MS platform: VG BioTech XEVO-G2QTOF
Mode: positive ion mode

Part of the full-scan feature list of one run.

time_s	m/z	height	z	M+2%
133	163.040	3.5e2	-	-
185	163.039	6.4e2	-	-
186	763.110	2.9e2	-	-
186	363.021	4.2e1	-	-
188	124.108	8.7e1	-	-
191	578.261	1.2e3	-	-
191	579.274	2.2e2	-	-
195	164.042	8.2e1	-	-
248	288.058	3.7e3	-	-
248	135.047	6.9e1	-	-
262	287.056	1.1e3	-	-
299	175.073	3.7e1	-	-
300	510.191	1.3e2	-	-
301	608.168	1.7e2	-	-
301	491.176	1.2e2	-	-
302	608.147	2.2e2	-	-
303	509.205	1.3e2	-	-
303	510.175	1.1e2	-	-
306	509.176	7.9e2	-	-
308	475.159	3.8e1	-	-
310	607.149	2.9e2	-	-
310	609.151	6.4e1	-	-
311	509.180	5.3e2	-	-
313	475.175	2.3e2	-	-
314	511.200	4.3e2	1	-
315	494.187	1.7e2	-	-
316	591.156	1.7e3	-	-
316	451.174	1.8e2	-	-
316	593.167	1.5e2	-	-
324	509.188	1.3e2	-	-
325	545.205	4.4e2	1	-
325	528.195	1.5e2	-	-
325	499.189	5.7e1	-	-
326	481.191	1.4e2	-	-
326	510.183	1.1e2	-	-
329	491.164	7.6e1	-	-
330	527.189	3.0e2	-	-
330	546.197	9.8e1	-	-
332	547.219	3.8e1	-	-
336	509.171	1.5e2	-	-
